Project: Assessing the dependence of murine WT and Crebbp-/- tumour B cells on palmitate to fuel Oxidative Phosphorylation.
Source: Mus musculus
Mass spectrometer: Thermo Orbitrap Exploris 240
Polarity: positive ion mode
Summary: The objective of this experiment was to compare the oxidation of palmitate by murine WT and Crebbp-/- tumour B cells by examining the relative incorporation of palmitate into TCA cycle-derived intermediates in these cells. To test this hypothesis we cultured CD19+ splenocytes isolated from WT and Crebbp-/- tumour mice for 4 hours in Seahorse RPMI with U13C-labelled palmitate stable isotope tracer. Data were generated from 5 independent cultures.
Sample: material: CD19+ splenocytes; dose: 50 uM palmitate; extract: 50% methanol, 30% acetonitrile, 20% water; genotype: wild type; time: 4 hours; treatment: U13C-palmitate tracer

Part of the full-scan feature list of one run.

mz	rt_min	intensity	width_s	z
246.170	2.68	1.1e6	6	1
112.087	2.73	1.3e6	21	-
171.113	2.76	3.2e6	8	-
212.095	2.77	3.1e7	11	-
161.107	2.84	2.5e6	10	-
212.095	2.91	3.0e7	6	-
171.113	2.93	3.1e6	6	-
232.154	2.93	1.7e6	7	1
98.071	2.93	1.4e6	4	-
103.087	2.93	1.2e6	4	-
220.118	2.95	2.1e6	12	1
212.095	2.98	3.1e7	9	-
104.071	2.98	3.7e6	8	-
204.123	2.99	1.5e6	13	-
161.107	3.02	2.6e6	16	-
214.091	3.04	1.5e6	40	-
104.071	3.09	3.7e6	6	-
268.104	3.12	3.0e6	10	1
212.095	3.15	3.0e7	7	-
171.113	3.21	2.9e6	7	-
104.071	3.23	3.9e6	10	-
161.107	3.27	2.5e6	12	-
104.071	3.35	4.0e6	10	-
175.123	3.40	1.4e6	35	-
171.113	3.41	3.4e6	12	-
104.071	3.49	3.8e6	8	-
171.113	3.49	3.6e6	6	-
204.123	3.51	4.4e6	32	-
212.095	3.55	2.9e7	7	-
104.071	3.55	4.0e6	14	-
171.113	3.59	3.6e6	10	-
161.107	3.59	2.5e6	7	-
166.086	3.63	1.4e6	10	1
175.123	3.65	1.4e6	10	-
212.095	3.66	2.8e7	4	-
204.123	3.66	4.0e6	4	-
171.113	3.74	3.5e6	6	-
212.095	3.77	2.8e7	6	-
104.071	3.77	3.6e6	3	-
104.071	3.81	4.3e6	13	-
175.123	3.95	1.4e6	36	-
212.095	3.96	3.0e7	30	-
171.113	3.96	3.7e6	11	-
239.106	4.02	5.8e6	18	1
450.194	4.02	1.3e6	17	1
104.071	4.07	4.2e6	7	-
112.087	4.16	1.0e6	30	-
171.113	4.18	3.7e6	19	-
104.071	4.23	4.3e6	23	-
205.126	4.27	2.0e6	16	-
118.086	4.27	1.4e6	5	-
161.107	4.29	2.6e6	41	-
132.102	4.30	2.5e6	11	1
212.095	4.35	2.8e7	10	-
112.087	4.38	1.0e6	4	-
161.107	4.43	2.6e6	61	-
175.123	4.43	1.4e6	13	-
205.126	4.44	4.2e6	10	-
171.113	4.44	3.9e6	10	-
112.087	4.44	1.2e6	5	-
206.130	4.49	1.6e7	10	1
118.086	4.49	3.4e6	4	-
204.123	4.52	5.0e7	18	1
104.071	4.52	4.2e6	8	-
207.133	4.52	1.3e6	16	1
112.087	4.52	9.9e5	4	-
175.123	4.57	1.4e6	37	-
147.092	4.57	1.0e6	104	-
118.086	4.60	6.3e6	8	-
118.086	4.68	7.7e6	12	1
132.102	4.72	2.4e6	17	1
104.071	4.87	4.4e6	4	-
212.095	4.91	3.0e7	31	-
104.071	4.96	4.7e6	7	-
171.113	4.96	4.2e6	31	-
248.149	5.01	1.3e6	18	1
103.087	5.07	9.9e5	4	-
112.087	5.12	1.2e6	38	-
104.071	5.23	5.4e6	8	-
194.118	5.29	1.1e6	31	-
212.095	5.30	4.0e7	22	-
171.113	5.30	5.4e6	22	1
194.085	5.32	9.8e5	8	-
104.071	5.35	5.6e6	18	1
161.107	5.37	1.9e6	12	-
103.087	5.41	1.4e6	4	-
98.071	5.41	1.2e6	4	-
126.137	5.43	2.9e6	5	-
126.137	5.47	5.5e6	3	-
194.085	5.47	1.1e6	9	-
194.118	5.49	1.0e6	10	-
212.095	5.52	4.4e7	12	-
126.137	5.52	9.0e6	3	-
80.131	5.55	2.2e6	7	-
104.071	5.58	5.1e6	7	-
126.137	5.60	1.4e7	3	1
171.113	5.60	5.5e6	7	-
212.095	5.61	5.3e7	6	-
80.131	5.61	3.6e6	4	-
194.085	5.61	1.6e6	9	-
194.118	5.63	1.1e6	7	-
171.113	5.66	5.4e6	6	-
161.107	5.66	1.8e6	5	-
126.137	5.69	3.9e7	5	-
80.131	5.69	7.4e6	5	-
212.095	5.71	6.9e7	6	-
125.130	5.71	1.3e6	7	1
194.118	5.71	1.1e6	14	-
112.087	5.72	1.3e6	10	-
118.086	5.72	1.3e6	17	1
127.140	5.74	2.5e6	8	-
80.131	5.79	1.1e7	7	1
214.091	5.79	3.7e6	54	1
194.085	5.79	2.6e6	11	1
212.095	5.80	7.4e7	6	-
126.137	5.80	5.7e7	9	1
171.113	5.80	5.7e6	7	-
161.107	5.80	1.7e6	8	-
125.130	5.80	1.5e6	7	-
103.087	5.83	1.1e6	5	-
171.113	5.85	5.3e6	4	-
104.071	5.85	4.8e6	8	-
80.131	5.86	8.8e6	4	-
116.071	5.86	6.7e6	7	1
161.107	5.89	1.6e6	5	-
127.140	5.89	1.3e6	6	-
116.071	5.93	1.3e7	7	1
104.071	5.94	4.6e6	11	-
112.087	6.00	1.3e6	13	-
161.107	6.02	1.6e6	7	-
116.071	6.03	4.9e7	7	-
171.113	6.05	5.4e6	18	-
327.159	6.05	3.7e6	15	-
117.074	6.08	3.5e6	10	1
112.087	6.08	1.4e6	7	-
70.065	6.08	1.1e6	7	1
116.071	6.13	3.9e7	6	-
161.107	6.13	1.5e6	17	-
423.183	6.16	1.6e6	216	1
194.085	6.16	1.5e6	21	-
112.087	6.22	1.0e6	14	-
212.095	6.25	5.9e7	40	-
194.118	6.28	1.3e6	14	-
194.118	6.39	1.5e6	15	-
161.107	6.39	1.4e6	8	-
171.113	6.40	3.3e6	6	-
194.118	6.48	1.3e6	4	-
162.112	6.51	3.3e7	8	1
161.107	6.51	1.3e6	12	1
163.116	6.53	2.7e6	11	1
179.041	6.53	1.6e6	9	-
177.043	6.53	1.5e6	10	-
160.133	6.53	1.4e6	6	-
160.133	6.60	1.9e6	6	1
713.067	6.64	1.4e7	15	1
711.070	6.64	1.2e7	14	1
717.061	6.64	6.4e6	15	1
709.073	6.64	5.9e6	15	1
338.050	6.64	3.0e6	14	-
340.047	6.64	2.4e6	14	-
179.041	6.64	2.0e6	6	-
177.043	6.64	2.0e6	6	-
336.053	6.64	1.5e6	14	-
342.044	6.64	1.0e6	15	-
285.047	6.65	1.7e6	14	-
287.044	6.65	1.1e6	14	-
283.050	6.65	9.9e5	15	-
161.107	6.67	1.2e6	16	-
214.091	6.73	2.9e6	27	-
194.118	6.73	1.8e6	12	-
212.095	6.74	6.3e7	8	-
104.071	6.76	3.4e6	6	-
194.085	6.77	1.3e6	14	-
423.183	6.82	1.9e6	66	-
104.071	6.84	5.0e6	4	-
214.091	6.84	2.7e6	4	-
102.128	6.84	2.0e6	13	1
202.078	6.84	1.4e6	4	-
194.118	6.90	1.8e6	5	-
104.071	6.91	6.6e6	6	-
112.087	6.91	1.2e6	8	-
104.071	6.96	7.4e6	4	-
161.107	6.96	1.1e6	21	-
112.087	6.98	1.2e6	7	-
194.118	7.04	1.9e6	7	-
104.071	7.05	7.5e6	7	-
349.118	7.07	1.0e6	16	1
95.061	7.12	1.3e6	25	-
212.095	7.13	7.8e7	23	-
104.071	7.13	8.0e6	14	-
171.113	7.13	5.0e6	39	-
194.118	7.13	2.4e6	11	1
112.087	7.13	1.6e6	17	-
118.086	7.15	1.2e6	16	-
194.085	7.15	1.1e6	7	-
120.066	7.16	2.5e6	10	1
445.165	7.16	1.7e6	32	1
104.071	7.29	7.4e6	7	-
126.022	7.30	3.9e6	4	-
126.022	7.33	1.3e7	3	-
132.066	7.33	5.5e6	4	-
194.085	7.35	1.4e6	8	-
112.087	7.35	1.2e6	4	-
161.107	7.36	1.0e6	8	-
501.066	7.39	2.0e6	11	1
202.078	7.39	1.6e6	98	-
212.095	7.41	8.5e7	28	1
126.022	7.41	2.5e7	7	1
251.037	7.41	4.3e6	11	1
626.081	7.41	2.2e6	10	1
376.051	7.41	1.2e6	12	-
343.153	7.43	3.8e6	9	1
132.066	7.44	1.8e7	5	1
90.055	7.46	1.5e6	4	-
258.110	7.47	1.5e7	10	1
112.087	7.47	1.2e6	10	-
90.055	7.53	2.3e6	6	1
133.080	7.55	1.3e6	8	1
104.071	7.56	6.3e6	10	-
112.087	7.56	1.2e6	9	-
171.113	7.58	3.8e6	23	-
104.071	7.63	6.3e6	16	-
112.087	7.64	1.2e6	8	-
194.118	7.66	1.6e6	6	-
445.165	7.69	1.4e6	22	-
130.050	7.75	8.1e6	5	-
169.058	7.77	1.8e6	5	-
130.050	7.81	1.2e7	8	1
171.113	7.81	3.6e6	4	-
358.164	7.81	2.4e6	10	1
194.118	7.81	1.8e6	7	-
133.061	7.85	3.9e6	5	-
84.045	7.85	1.3e6	11	-
133.061	7.89	5.0e6	6	1
150.067	7.89	1.9e6	4	-
149.064	7.91	1.3e6	7	-
104.071	7.92	7.1e6	5	-
348.070	7.92	1.5e6	12	1
559.158	7.94	1.3e6	9	1
90.091	7.94	1.1e6	14	-
194.118	7.97	2.4e6	8	-
90.055	7.97	1.2e6	5	1
212.095	7.98	8.6e7	14	-
104.071	7.98	1.4e7	3	-
171.113	7.98	5.0e6	11	-
150.067	7.98	2.8e6	9	-
112.087	7.98	2.2e6	6	1
118.086	7.98	1.5e6	9	1
95.061	7.98	1.5e6	18	1
87.044	8.00	1.7e6	5	-
86.060	8.00	1.5e6	6	-
90.055	8.02	1.5e6	6	1
664.117	8.02	1.1e6	14	1
86.060	8.05	1.7e6	6	1
308.091	8.06	1.2e7	11	1
330.073	8.06	2.7e6	13	1
519.179	8.06	1.7e6	12	1
104.071	8.08	1.5e7	10	1
87.044	8.08	1.9e6	4	1
315.159	8.08	1.9e6	16	1
112.087	8.08	1.3e6	7	-
150.067	8.09	5.4e6	4	-
151.071	8.09	2.4e6	12	-
171.113	8.12	3.5e6	8	-
194.085	8.12	1.5e6	8	-
194.118	8.14	1.5e6	21	-
152.074	8.17	3.3e6	7	-
171.113	8.19	3.6e6	4	-
194.085	8.19	1.6e6	3	-
212.095	8.20	8.2e7	12	-
148.060	8.20	2.5e7	11	-
150.067	8.20	1.1e7	6	-
149.064	8.20	5.8e6	10	1
151.071	8.20	5.4e6	6	1
214.091	8.20	3.9e6	31	-
118.061	8.20	1.4e6	4	-
132.057	8.20	1.0e6	7	-
194.085	8.23	1.6e6	7	-
104.071	8.28	4.7e6	4	-
118.061	8.28	4.1e6	5	1
395.161	8.35	5.4e6	7	1
367.140	8.35	2.2e6	6	1
206.055	8.35	1.8e6	8	1
184.073	8.37	7.5e7	6	1
112.087	8.37	1.2e6	15	-
262.051	8.39	5.7e6	10	1
194.085	8.39	1.1e6	13	-
136.052	8.40	3.1e6	4	-
194.118	8.40	1.4e6	8	-
134.045	8.43	7.0e6	9	-
135.048	8.43	2.3e6	9	-
137.055	8.43	2.1e6	10	-
148.060	8.43	1.6e6	9	-
171.113	8.45	3.4e6	6	-
136.052	8.45	3.2e6	7	-
104.071	8.46	5.7e6	6	-
171.113	8.49	3.4e6	24	-
104.071	8.56	5.5e6	9	-
104.071	8.59	5.3e6	5	-
399.145	8.76	1.4e6	19	1
194.118	8.79	1.4e6	9	1
112.087	8.79	1.2e6	23	-
428.037	8.95	2.1e6	18	1
171.113	8.96	3.3e6	19	-
142.026	9.01	4.7e6	4	1
283.046	9.04	3.5e6	7	1
424.065	9.04	1.5e6	7	1
112.087	9.04	1.1e6	13	-
142.026	9.06	5.4e6	4	1
214.091	9.06	2.4e6	31	1
353.114	9.06	2.4e6	7	1
184.073	9.06	1.9e6	10	-
194.085	9.06	1.1e6	15	-
202.078	9.10	1.4e6	36	-
459.903	9.12	1.1e6	7	1
416.861	9.23	2.7e6	18	1
202.078	9.26	1.3e6	13	-
194.118	9.31	1.2e6	8	-
194.118	9.35	1.3e6	5	-
214.091	9.40	1.3e6	13	-
214.091	9.54	1.5e6	8	-
202.078	9.54	1.3e6	8	-
104.071	9.68	2.7e6	7	-
171.113	9.71	2.6e6	32	-
104.107	9.72	1.8e6	4	-
212.095	9.74	4.4e7	31	-
202.078	9.74	1.4e6	13	-
171.113	9.75	2.9e6	8	-
214.091	9.75	2.0e6	13	-
194.118	9.75	1.6e6	16	-
112.087	9.75	1.0e6	21	-
104.107	9.83	5.7e6	5	1
508.003	9.83	2.8e6	21	1
212.095	9.85	4.0e7	7	-
104.107	9.88	5.1e6	6	-
104.071	9.88	3.0e6	22	-
202.078	9.89	1.5e6	55	-
214.091	9.93	1.9e6	55	-
212.095	9.94	3.9e7	169	-
194.118	9.94	1.3e6	14	-
171.113	9.97	2.6e6	13	-
194.118	10.05	1.3e6	10	-
104.071	10.22	2.9e6	8	-
194.118	10.24	1.3e6	5	-
194.118	10.60	1.4e6	24	-
112.087	10.60	1.1e6	30	-
194.118	10.71	1.3e6	28	-
104.071	10.95	3.6e6	19	-
171.113	11.04	2.9e6	120	-
202.078	11.04	1.4e6	133	-
112.087	11.07	1.2e6	26	-
104.071	11.12	3.7e6	13	-
194.118	11.44	1.4e6	30	-
112.087	11.44	1.0e6	30	-
104.071	11.51	3.5e6	21	-
194.118	11.68	1.3e6	11	-
112.087	11.91	1.0e6	27	-
104.071	11.98	3.4e6	16	-
194.118	12.08	1.3e6	7	-
112.087	12.08	1.0e6	7	-
171.113	12.20	2.6e6	36	-
194.118	12.32	1.2e6	9	-
112.087	12.45	1.0e6	14	-
175.119	12.57	3.0e7	15	1
176.122	12.57	1.9e6	15	1
386.207	12.57	1.4e6	14	1
194.118	12.58	1.4e6	6	-
214.091	12.60	1.7e6	75	-
112.087	12.60	1.1e6	19	-
194.118	12.68	1.2e6	13	-
212.095	12.73	3.2e7	8	-
104.071	12.88	2.9e6	28	-
194.118	12.88	1.2e6	5	-
112.087	12.89	9.9e5	12	-
194.118	12.93	1.2e6	4	-
214.091	13.04	1.6e6	14	-
202.078	13.04	1.3e6	23	-
194.118	13.04	1.3e6	8	-
212.095	13.15	3.6e7	49	-
171.113	13.15	2.6e6	42	-
214.091	13.15	1.7e6	10	-
194.118	13.15	1.3e6	9	-
112.087	13.15	1.0e6	19	-
202.078	13.31	1.3e6	14	-
104.071	13.33	2.7e6	12	-
194.118	13.34	1.2e6	8	-
214.091	13.38	1.6e6	8	-
214.091	13.48	1.6e6	13	-
194.118	13.48	1.2e6	16	-
112.087	13.57	1.0e6	12	-
104.071	13.59	2.6e6	19	-
214.091	13.65	1.6e6	6	-
171.113	13.69	2.3e6	5	-
202.078	13.70	1.3e6	6	-
212.095	13.77	3.3e7	12	-
214.091	13.77	1.5e6	6	1
171.113	13.78	2.3e6	7	-
194.118	13.80	1.2e6	7	-
171.113	13.86	2.2e6	74	-
104.071	13.93	2.4e6	12	-
